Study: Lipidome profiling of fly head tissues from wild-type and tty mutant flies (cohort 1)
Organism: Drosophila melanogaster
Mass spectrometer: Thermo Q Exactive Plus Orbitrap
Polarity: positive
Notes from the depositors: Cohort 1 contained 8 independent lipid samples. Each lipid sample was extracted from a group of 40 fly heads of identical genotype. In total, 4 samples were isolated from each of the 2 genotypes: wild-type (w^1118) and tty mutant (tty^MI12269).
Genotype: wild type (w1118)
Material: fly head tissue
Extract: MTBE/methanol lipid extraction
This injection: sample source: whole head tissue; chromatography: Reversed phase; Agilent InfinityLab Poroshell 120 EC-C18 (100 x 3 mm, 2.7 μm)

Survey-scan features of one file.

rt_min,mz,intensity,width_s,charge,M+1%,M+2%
12.92,548.450,9.0e4,6,-,-,-
12.92,879.623,8.1e4,3,-,-,-
12.92,692.506,7.4e4,6,-,-,-
12.92,833.602,6.8e4,5,-,-,-
12.92,325.143,5.9e4,3,-,-,-
12.92,563.916,5.7e4,3,-,-,-
12.92,589.947,5.3e4,4,-,-,-
12.93,430.462,4.2e5,8,-,-,-
12.93,802.558,2.5e5,24,1,57,-
12.93,421.272,8.6e4,5,-,-,-
12.94,489.434,4.0e5,10,-,-,-
12.94,858.586,1.4e5,6,-,-,-
12.94,699.504,1.1e5,7,-,-,-
12.94,773.551,8.5e4,6,-,-,-
12.94,400.254,6.9e4,5,-,-,-
12.94,301.141,6.5e4,8,-,-,-
12.95,686.557,3.8e5,9,1,43,-
12.95,791.527,2.9e5,14,1,32,-
12.95,775.548,2.5e5,9,-,-,-
12.95,528.499,2.3e5,8,-,-,-
12.95,547.457,1.7e5,11,-,-,-
12.95,790.613,1.1e5,9,-,-,-
12.95,770.560,1.0e5,5,-,-,-
12.95,311.294,6.5e4,4,-,-,-
12.96,776.542,4.1e5,17,-,-,-
12.96,812.959,2.4e5,8,-,-,-
12.96,737.604,1.5e5,10,-,-,-
12.96,598.467,1.2e5,10,-,-,-
12.96,519.497,8.8e4,8,-,-,-
12.97,547.472,5.0e5,9,1,40,-
12.97,862.625,3.4e5,10,-,-,-
12.97,681.494,2.9e5,9,1,58,-
12.97,627.362,2.3e5,9,-,-,-
12.97,642.506,2.0e5,7,-,-,-
12.97,428.381,1.7e5,13,-,-,-
12.97,705.570,1.6e5,11,-,-,-
12.97,454.397,1.6e5,6,-,-,-
12.97,843.659,1.1e5,9,-,-,-
12.97,421.322,8.6e4,5,-,-,-
12.98,750.952,2.4e5,8,2,59,-
12.98,628.365,1.7e5,6,-,-,-
12.98,857.674,1.6e5,10,-,-,-
12.98,720.495,1.6e5,11,-,-,-
12.98,775.596,1.3e5,11,-,-,-
12.98,540.499,1.2e5,11,-,-,-
12.98,755.893,1.2e5,10,-,-,-
12.98,553.639,8.0e4,6,-,-,-
12.99,769.557,3.1e5,11,-,-,-
12.99,711.418,1.8e5,8,-,-,-
12.99,657.411,1.1e5,8,-,-,-
12.99,704.566,3.1e5,7,-,-,-
12.99,538.519,1.3e5,11,-,-,-
13.00,777.546,3.2e5,13,-,-,-
13.00,722.512,1.9e5,9,-,-,-
13.00,772.548,1.7e5,7,-,-,-
13.00,863.627,1.6e5,11,-,-,-
13.00,547.444,1.5e5,10,-,-,-
13.00,469.329,1.1e5,9,-,-,-
13.00,493.408,6.9e4,7,-,-,-
13.01,377.320,2.5e5,17,1,39,-
13.01,825.611,2.0e5,7,-,-,-
13.01,604.514,9.3e4,5,-,-,-
13.01,894.607,8.5e4,3,-,-,-
13.01,464.374,5.7e4,4,-,-,-
13.02,597.488,3.8e5,10,1,41,-
13.02,767.543,1.5e5,10,2,107,-
13.02,535.455,1.3e5,11,-,-,-
13.02,491.465,6.4e4,5,-,-,-
13.03,641.501,3.9e5,12,-,-,-
13.03,579.535,3.4e5,8,1,46,-
13.03,750.451,3.2e5,8,-,-,-
13.03,856.591,3.1e5,11,1,58,-
13.03,432.405,2.9e5,9,1,31,-
13.03,681.549,2.7e5,11,-,-,-
13.03,839.628,2.4e5,10,-,-,-
13.04,662.521,2.5e5,8,-,-,-
13.04,548.467,2.4e5,8,-,-,-
13.04,809.574,2.2e5,8,-,-,-
13.04,369.336,9.8e4,7,-,-,-
13.04,388.212,8.3e4,8,-,-,-
13.04,680.532,7.8e4,6,-,-,-
13.04,415.378,7.7e4,7,-,-,-
13.05,700.563,5.0e5,7,-,-,-
13.05,552.635,4.4e5,9,-,-,-
13.05,710.415,3.9e5,9,2,84,-
13.05,534.452,2.8e5,9,-,-,-
13.05,397.367,2.1e5,10,-,-,-
13.05,649.528,1.5e5,8,-,-,-
13.05,597.460,1.5e5,5,-,-,-
13.05,563.915,7.1e4,6,-,-,-
13.05,814.606,2.0e5,9,-,-,-
13.05,409.404,1.3e5,16,-,-,-
13.05,754.524,8.3e4,4,-,-,-
13.05,687.481,7.9e4,5,-,-,-
13.06,383.352,1.6e5,7,-,-,-
13.06,307.190,1.0e5,7,-,-,-
13.07,808.570,4.3e5,16,-,-,-
13.07,518.493,1.6e5,11,-,-,-
13.07,913.590,1.5e5,5,-,-,-
13.07,554.478,1.3e5,5,-,-,-
13.07,457.461,1.2e5,12,-,-,-
13.07,434.284,1.1e5,8,-,-,-
13.07,400.254,7.0e4,4,-,-,-
13.08,830.590,5.3e5,8,1,59,-
13.08,491.409,2.9e5,10,1,36,-
13.08,573.470,2.1e5,4,-,-,-
13.08,381.373,1.8e5,6,-,-,-
13.08,490.462,1.7e5,10,-,-,-
13.08,549.471,1.4e5,4,-,-,-
13.08,337.346,1.1e5,19,-,-,-
13.08,430.259,8.3e4,6,-,-,-
13.08,403.233,7.7e4,4,-,-,-
13.08,574.460,7.2e4,5,-,-,-
13.08,367.376,7.1e4,3,-,-,-
13.09,509.420,2.1e5,13,-,-,-
13.09,444.274,8.0e4,5,-,-,-
13.09,316.321,7.0e4,5,-,-,-
13.10,839.563,2.4e5,8,1,52,-
13.10,765.546,2.1e5,15,-,-,-
13.10,703.538,1.6e5,9,-,-,-
13.10,883.609,1.6e5,9,-,-,-
13.10,589.556,1.5e5,10,-,-,-
13.10,516.453,1.3e5,8,-,-,-
13.10,594.944,1.1e5,17,-,-,-
13.10,816.566,1.0e5,5,-,-,-
13.10,461.365,7.0e4,6,-,-,-
13.11,846.585,1.4e5,5,-,-,-
13.11,318.191,7.8e4,8,-,-,-
13.12,737.641,2.0e5,8,-,-,-
13.12,849.585,2.0e5,13,-,-,-
13.12,869.372,1.6e5,9,1,63,-
13.12,648.912,1.3e5,4,-,-,-
13.12,743.587,1.2e5,6,-,-,-
13.12,814.559,5.8e5,16,-,-,-
13.12,801.611,2.5e5,13,-,-,-
13.12,685.528,9.6e4,6,-,-,-
13.13,806.557,2.7e5,8,-,-,-
13.13,516.426,2.3e5,9,-,-,-
13.13,357.336,1.6e5,6,-,-,-
13.14,742.582,2.4e5,9,-,-,-
13.14,479.409,1.6e5,16,-,-,-
13.14,649.414,1.5e5,9,-,-,-
13.14,510.424,1.1e5,8,-,-,-
13.14,757.220,9.7e4,12,-,-,-
13.15,764.543,4.0e5,10,-,-,-
13.15,767.526,2.5e5,9,-,-,-
13.16,883.689,1.5e5,6,-,-,-
13.16,606.554,1.3e5,8,-,-,-
13.16,866.582,1.1e5,6,-,-,-
13.16,398.349,1.1e5,6,-,-,-
13.17,643.516,2.4e5,9,-,-,-
13.17,820.524,1.6e5,10,-,-,-
13.17,783.267,1.2e5,8,-,-,-
13.18,766.521,5.0e5,15,-,-,-
13.18,815.627,3.7e5,13,-,-,-
13.18,573.472,2.5e5,4,1,56,-
13.18,834.586,2.0e5,12,-,-,-
13.18,736.566,5.0e5,8,-,-,-
13.18,605.551,2.9e5,11,-,-,-
13.18,397.346,2.8e5,8,-,-,-
13.18,815.562,2.8e5,17,-,-,-
13.18,840.626,1.9e5,18,-,-,-
13.18,557.533,1.6e5,4,-,-,-
13.18,762.649,1.5e5,6,-,-,-
13.18,812.541,1.4e5,5,-,-,-
13.19,573.458,1.8e5,10,-,-,-
13.20,682.561,3.4e5,9,1,58,-
13.20,769.537,2.9e5,9,-,-,-
13.20,572.525,1.9e5,7,-,-,-
13.20,797.587,1.6e5,13,-,-,-
13.20,733.187,1.2e5,5,-,-,-
13.21,704.512,5.0e5,8,-,-,-
13.21,720.588,4.6e5,8,-,-,-
13.21,486.423,4.0e5,10,-,-,-
13.21,507.402,3.5e5,8,1,32,-
13.21,691.538,2.5e5,6,-,-,-
13.21,665.540,1.1e5,7,-,-,-
13.22,430.389,1.9e5,7,-,-,-
13.22,497.420,1.3e5,11,-,-,-
13.23,556.530,3.1e5,8,-,-,-
13.23,552.462,2.0e5,8,1,53,-
13.23,574.469,1.4e5,2,-,-,-
13.23,432.332,8.0e4,7,-,-,-
13.24,673.527,5.6e5,9,1,49,-
13.24,744.535,5.4e5,9,-,-,-
13.24,510.488,4.4e5,7,-,-,-
13.24,600.491,2.5e5,2,-,-,-
13.24,833.674,1.9e5,8,-,-,-
13.24,704.540,1.3e5,10,-,-,-
13.24,792.537,4.1e5,8,1,48,-
13.25,530.478,1.3e5,8,-,-,-
13.25,370.201,1.3e5,6,-,-,-
13.25,723.515,1.2e5,5,-,-,-
13.25,366.373,8.3e4,6,-,-,-
13.26,828.630,2.6e5,8,-,-,-
13.26,492.478,1.4e5,8,-,-,-
13.27,599.487,3.7e5,7,-,-,-
13.27,534.488,1.5e5,8,-,-,-
13.28,550.491,3.9e5,10,-,-,-
13.28,731.587,2.7e5,9,-,-,-
13.28,311.258,1.5e5,5,-,-,-
13.28,521.493,1.1e5,6,-,-,-
13.28,741.163,1.1e5,7,-,-,-
13.28,520.482,1.0e5,3,-,-,-
13.29,827.626,3.5e5,11,-,-,-
13.29,724.528,2.0e5,7,1,61,-
13.30,703.538,4.0e5,9,-,-,-
13.30,722.512,2.7e5,7,-,-,-
13.30,541.466,1.5e5,11,-,-,-
13.31,730.584,5.5e5,9,-,-,-
13.31,841.642,4.9e5,11,1,54,-
13.31,549.473,4.5e5,9,-,-,-
13.31,549.462,1.8e5,5,-,-,-
13.31,712.572,1.7e5,5,-,-,-
13.32,540.462,4.5e5,10,-,-,-
13.32,368.389,2.3e5,11,-,-,-
13.32,763.582,1.2e5,10,-,-,-
13.33,796.526,2.0e5,7,-,-,-
13.33,762.528,1.8e5,12,-,-,-
13.33,680.514,1.7e5,4,-,-,-
13.33,551.494,1.6e5,4,-,-,-
13.34,550.476,2.2e5,11,-,-,-
13.35,757.899,1.9e5,11,-,-,-
13.36,791.626,4.3e5,9,-,-,-
13.36,542.442,2.5e5,4,-,-,-
13.36,533.884,1.1e5,4,-,-,-
13.37,679.510,5.0e5,12,-,-,-
13.37,770.062,3.0e5,9,-,-,-
13.37,796.586,2.8e5,25,-,-,-
13.37,388.415,1.6e5,6,-,-,-
13.37,760.237,1.2e5,3,-,-,-
13.37,742.574,1.1e5,5,-,-,-
13.37,549.456,1.4e5,6,-,-,-
13.37,763.528,1.3e5,4,-,-,-
13.38,539.163,3.8e5,8,-,-,-
13.38,707.571,2.4e5,7,-,-,-
13.38,758.898,1.1e5,4,3,200,-
13.39,724.573,3.2e5,6,-,-,-
13.39,859.690,3.1e5,10,1,65,-
13.39,777.610,2.8e5,9,-,-,-
13.40,494.428,2.5e5,15,-,-,-
13.40,482.428,1.6e5,11,-,-,-
13.41,769.558,2.7e5,7,-,-,-
13.41,749.578,2.7e5,15,-,-,-
13.41,816.626,1.8e5,15,-,-,-
13.42,845.674,2.5e5,10,-,-,-
13.42,600.487,1.6e5,5,-,-,-
13.43,714.588,3.4e5,9,-,-,-
13.43,315.123,1.1e5,4,-,-,-
13.44,575.491,4.1e5,4,-,-,-
13.44,576.486,3.2e5,2,-,-,-
13.44,555.518,2.6e5,3,-,-,-
13.44,706.557,4.9e5,10,-,-,-
13.44,577.510,2.8e5,4,-,-,-
13.44,670.535,1.6e5,7,-,-,-
13.45,511.436,4.0e5,10,1,52,-
13.46,731.570,2.6e5,15,-,-,-
13.46,449.330,1.4e5,8,-,-,-
13.47,481.425,3.7e5,11,-,-,-
13.47,715.593,2.1e5,5,-,-,-
13.47,576.476,2.1e5,6,-,-,-
13.47,808.572,1.8e5,6,-,-,-
13.48,708.577,3.0e5,8,-,-,-
13.48,717.130,2.0e5,9,-,-,-
13.48,499.436,1.6e5,8,-,-,-
13.49,754.477,1.9e5,8,-,-,-
13.49,329.005,1.1e5,10,-,-,-
13.50,726.587,5.5e5,10,1,49,-
13.50,807.570,4.7e5,9,-,-,-
13.50,536.504,3.8e5,11,1,39,-
13.50,669.532,3.4e5,3,-,-,-
13.50,739.651,1.3e5,4,-,-,-
13.50,718.572,2.4e5,6,-,-,-
13.50,711.567,1.8e5,11,-,-,-
13.50,715.911,1.7e5,10,-,-,-
13.51,327.008,2.3e5,3,-,-,-
13.51,650.512,2.1e5,5,-,-,-
13.52,576.493,3.4e5,13,1,44,-
13.52,709.580,1.1e5,3,-,-,-
13.53,582.473,4.6e5,9,-,-,-
13.55,770.613,5.8e5,12,1,60,-
13.55,576.475,1.5e5,4,-,-,-
13.56,575.488,3.6e5,5,-,-,-
13.56,713.559,2.3e5,7,1,50,-
13.56,583.476,2.2e5,11,-,-,-
13.56,778.559,3.4e5,8,1,54,-
13.56,556.485,2.5e5,11,-,-,-
13.56,519.441,1.7e5,9,-,-,-
13.57,566.551,1.9e5,5,-,-,-
13.57,507.441,1.6e5,9,-,-,-
13.57,707.571,1.2e5,6,-,-,-
13.57,449.330,1.2e5,5,-,-,-
13.58,775.595,3.7e5,11,-,-,-
13.58,766.526,2.3e5,10,-,-,-
13.58,677.560,2.0e5,7,-,-,-
13.59,543.482,5.7e5,9,-,-,-
13.59,810.601,4.6e5,6,1,45,-
13.60,602.508,3.3e5,4,-,-,-
13.60,712.545,2.5e5,12,-,-,-
13.60,472.509,1.7e5,7,-,-,-
13.61,829.643,4.2e5,11,-,-,-
13.61,818.590,2.1e5,7,-,-,-
13.61,557.533,1.9e5,3,-,-,-
13.61,672.552,1.3e5,8,-,-,-
13.61,307.248,8.0e4,5,-,-,-
13.62,726.543,5.0e5,11,-,-,-
13.62,847.690,1.4e5,5,-,-,-
13.62,741.895,1.3e5,9,-,-,-
13.63,581.497,4.7e5,11,-,-,-
13.63,730.610,2.3e5,5,-,-,-
13.63,548.516,2.3e5,6,-,-,-
13.63,451.451,1.4e5,4,-,-,-
13.63,525.451,1.1e5,6,-,-,-
13.63,500.371,9.9e4,6,-,-,-
13.63,798.600,4.7e5,13,1,50,-
13.63,482.457,1.7e5,11,-,-,-
13.63,575.477,1.3e5,7,-,-,-
13.64,601.502,3.4e5,5,-,-,-
13.64,308.279,1.1e5,4,-,-,-
13.65,549.544,3.4e5,11,-,-,-
13.65,535.433,2.5e5,4,-,-,-
13.65,830.646,2.5e5,9,-,-,-
13.65,677.531,2.0e5,8,-,-,-
13.65,383.367,1.7e5,4,-,-,-
13.65,759.919,1.2e5,10,-,-,-
13.66,711.542,5.7e5,10,-,-,-
13.66,602.523,5.3e5,10,1,19,-
13.66,325.195,2.3e5,9,-,-,-
13.66,545.461,2.2e5,10,-,-,-
13.66,671.548,2.1e5,13,-,-,-
13.66,444.277,2.1e5,10,-,-,-
13.66,468.477,1.0e5,6,-,-,-
13.66,425.362,9.9e4,4,-,-,-
13.67,746.615,5.4e5,10,1,51,-
13.67,701.559,5.2e5,6,1,46,-
13.67,549.527,1.5e5,8,-,-,-
13.67,862.709,1.3e5,3,-,-,-
13.67,337.273,1.2e5,6,-,-,-
13.67,669.532,1.0e5,4,-,-,-
13.68,729.607,5.5e5,9,-,-,-
13.68,727.547,3.1e5,12,-,-,-
13.68,790.679,1.9e5,9,-,-,-
13.68,602.499,1.8e5,5,-,-,-
13.68,406.280,1.7e5,6,-,-,-
13.68,776.663,1.6e5,6,-,-,-
13.68,577.494,1.4e5,5,-,-,-
13.69,694.529,3.7e5,10,-,-,-
13.69,521.512,3.4e5,9,-,-,-
13.69,562.519,2.1e5,13,-,-,-
13.69,558.510,1.7e5,13,-,-,-
13.69,557.533,9.8e4,5,-,-,-
13.69,768.553,1.9e5,15,-,-,-
13.70,744.599,5.3e5,3,-,-,-
13.70,540.526,2.6e5,10,-,-,-
13.70,441.394,9.8e4,6,-,-,-
13.71,514.455,3.3e5,9,-,-,-
13.71,459.424,2.2e5,12,-,-,-
13.71,769.557,1.9e5,6,-,-,-
13.71,773.633,1.6e5,11,-,-,-
13.72,544.457,5.9e5,11,-,-,-
13.72,704.550,4.5e5,9,-,-,-
13.72,569.497,3.3e5,8,-,-,-
13.72,745.592,3.3e5,3,-,-,-
13.72,715.547,2.5e5,7,-,-,-
13.72,579.526,2.4e5,7,-,-,-
13.72,756.494,1.5e5,5,-,-,-
13.73,443.273,4.8e5,10,-,-,-
13.73,861.705,2.5e5,9,-,-,-
13.73,539.351,1.6e5,6,-,-,-
13.74,717.929,1.6e5,8,-,-,-
13.74,603.497,1.1e5,4,-,-,-
13.75,600.557,1.5e5,8,-,-,-
13.76,550.218,3.5e5,11,1,39,-
13.76,613.182,3.5e5,9,1,45,-
13.76,538.347,2.9e5,12,-,-,-
13.76,719.156,1.4e5,11,-,-,-
13.77,808.583,5.7e5,8,1,52,-
13.77,606.509,4.6e5,11,1,42,-
13.77,714.544,4.5e5,12,-,-,-
13.77,548.524,2.2e5,5,-,-,-
13.77,602.506,1.3e5,5,-,-,-
13.77,430.259,1.0e5,8,-,-,-
13.78,579.504,1.6e5,8,-,-,-
13.79,887.721,1.5e5,5,-,-,-
13.80,603.506,2.9e5,7,1,61,-
13.80,356.279,8.5e4,3,-,-,-
13.80,308.279,7.4e4,8,-,-,-
13.81,707.542,5.0e5,15,1,34,-
13.81,790.613,4.7e5,11,-,-,-
13.82,539.467,5.8e5,10,1,49,-
13.82,448.350,1.6e5,10,-,-,-
13.82,541.539,1.6e5,7,-,-,-
13.82,798.607,3.6e5,8,1,50,-
13.82,720.589,1.7e5,6,-,-,-
13.83,561.449,2.0e5,9,-,-,-
13.83,745.204,1.0e5,15,-,-,-
13.84,730.619,1.8e5,8,-,-,-
13.84,733.584,1.4e5,8,-,-,-
13.84,307.248,9.3e4,3,-,-,-
13.85,570.473,4.3e5,10,-,-,-
